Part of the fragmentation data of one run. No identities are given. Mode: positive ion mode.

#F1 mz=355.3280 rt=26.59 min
201.108 12
209.082 28
213.086 33
215.140 11
223.079 14
225.190 11
227.085 33
237.111 14
241.134 25
255.158 16
263.104 12
295.201 12
319.226 100
337.236 55

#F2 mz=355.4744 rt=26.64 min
209.024 24
213.113 40
215.152 11
227.115 51
241.143 23
243.108 10
245.125 24
255.196 16
259.066 12
287.112 9
319.246 100
320.276 9
337.225 67
338.277 12

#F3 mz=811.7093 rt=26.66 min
371.145 4
779.418 100
779.586 18
780.361 33

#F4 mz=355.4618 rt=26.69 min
201.041 21
209.067 56
213.093 42
227.144 65
241.158 37
245.099 62
247.113 23
255.187 22
259.101 24
273.108 37
295.188 27
319.230 100
337.218 54
338.161 28

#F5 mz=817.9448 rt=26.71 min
319.246 7
337.252 9
355.244 85
355.430 5
356.267 11
373.238 100
373.413 7
374.225 8
781.561 5
799.534 11

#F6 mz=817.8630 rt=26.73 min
319.199 9
337.260 5
355.251 99
356.267 7
373.254 100
374.255 6
781.529 12
799.549 13

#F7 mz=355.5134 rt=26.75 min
201.015 33
203.038 27
209.079 30
213.097 84
227.136 81
239.087 25
241.154 65
251.206 34
259.197 34
285.224 28
319.217 100
319.328 26
337.239 86
338.189 51

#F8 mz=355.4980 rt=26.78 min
209.093 83
213.127 30
215.102 21
239.179 27
241.182 45
242.112 19
245.060 42
255.170 31
258.992 19
295.167 31
319.244 100
320.268 49
337.225 84
338.280 33

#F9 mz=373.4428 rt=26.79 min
319.229 12
337.249 15
355.242 100
356.219 16

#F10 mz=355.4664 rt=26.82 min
209.159 27
213.163 28
223.116 13
225.138 17
227.112 38
241.060 20
245.081 23
249.179 19
259.161 15
309.176 12
313.056 16
319.267 100
337.243 84
338.305 13

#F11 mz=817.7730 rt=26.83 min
319.251 11
337.214 6
355.249 91
356.216 8
373.252 100
374.298 8
799.533 9

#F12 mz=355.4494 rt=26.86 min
209.073 100
213.170 33
215.069 35
227.120 36
227.970 21
245.036 24
255.117 25
281.117 26
285.130 26
295.123 29
309.242 19
313.184 45
319.246 77
337.188 100

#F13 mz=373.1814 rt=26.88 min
319.252 6
336.179 14
337.251 13
354.233 23
355.219 100

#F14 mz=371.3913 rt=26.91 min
211.069 9
239.133 8
243.139 8
245.138 9
251.259 6
253.147 6
259.219 6
278.211 5
283.210 11
317.172 12
335.239 61
336.189 10
353.207 100
354.215 27

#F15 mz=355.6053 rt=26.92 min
209.089 42
213.123 32
222.086 34
225.089 20
227.179 50
238.992 16
255.198 43
259.179 26
290.180 16
295.148 28
319.214 100
337.229 47
338.223 34
346.117 16

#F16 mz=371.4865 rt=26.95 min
211.084 6
213.059 8
229.103 6
244.180 5
245.054 8
259.133 4
265.141 7
271.086 5
311.228 5
317.188 11
335.237 53
336.187 10
353.204 100
354.284 18

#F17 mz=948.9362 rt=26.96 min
433.089 57
434.245 51
512.272 49
563.211 45
578.273 38
640.204 49
657.961 100
660.276 81
774.399 47
838.351 91
889.432 51
912.588 40
923.399 71
932.304 43

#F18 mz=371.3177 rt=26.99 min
235.139 7
239.141 10
243.106 12
245.132 9
253.188 9
283.076 14
313.097 9
317.204 21
325.145 13
335.237 83
336.309 11
353.205 100
353.412 8
354.201 16

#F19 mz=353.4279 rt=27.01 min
211.117 19
221.072 21
225.162 27
243.040 13
247.835 24
261.170 26
277.179 22
289.242 17
294.148 13
306.179 11
309.261 29
317.242 31
325.207 26
335.209 100

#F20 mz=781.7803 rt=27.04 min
746.400 5
763.409 100
763.566 16
764.357 22

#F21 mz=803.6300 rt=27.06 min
346.209 12
559.276 11
672.296 9
690.317 26
691.359 13
725.382 25
726.404 11
741.373 17
743.396 84
744.374 19
759.379 40
760.332 13
785.404 100
786.383 43

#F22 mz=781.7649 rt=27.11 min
763.404 100
763.570 10
764.378 29

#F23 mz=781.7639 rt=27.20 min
620.309 4
763.395 100
763.589 11
764.414 33

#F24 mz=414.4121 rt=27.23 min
203.191 11
215.147 11
230.158 5
240.106 7
243.147 13
252.085 11
278.211 6
280.173 5
318.131 7
321.273 71
322.207 23
339.243 100
340.241 16
396.335 9

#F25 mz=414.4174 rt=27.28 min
201.171 8
203.146 7
211.096 8
212.149 7
215.137 7
229.147 7
239.131 10
243.183 16
278.127 7
321.233 60
322.288 10
339.226 100
340.240 18
396.245 10

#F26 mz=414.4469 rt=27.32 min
201.049 11
203.145 15
211.130 8
215.109 10
229.112 11
238.148 10
243.224 13
278.137 9
297.230 12
321.197 69
322.273 21
339.232 100
340.242 19
396.220 8

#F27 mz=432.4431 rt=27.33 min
339.237 11
414.292 100
415.298 14

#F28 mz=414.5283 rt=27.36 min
201.109 10
203.108 15
211.039 13
213.056 6
217.086 10
226.100 15
252.055 7
295.274 29
321.137 99
322.145 7
332.186 19
339.184 100
339.349 19
340.180 24

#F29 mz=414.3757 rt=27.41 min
201.175 14
203.081 11
211.068 18
215.126 23
229.088 12
252.118 13
264.101 10
321.250 64
322.245 17
332.252 11
339.238 100
340.258 17
396.205 11
397.184 13

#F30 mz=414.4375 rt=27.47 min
203.042 13
215.121 30
225.992 12
238.086 13
274.055 14
278.225 18
279.035 13
321.207 89
339.183 100
339.363 20
340.223 30
341.273 19
373.262 12
396.215 21

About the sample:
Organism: Salinispora
MS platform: amaZon X
Preparation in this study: Crude extracts of Salinispora cultures analysed by LC-MS/MS in positive mode on an amaZon X ion-trap instrument.
Sample: method: positive mode, amaZon X ion trap; material: crude extract of culture
Dataset: Salinispora species from Brazil
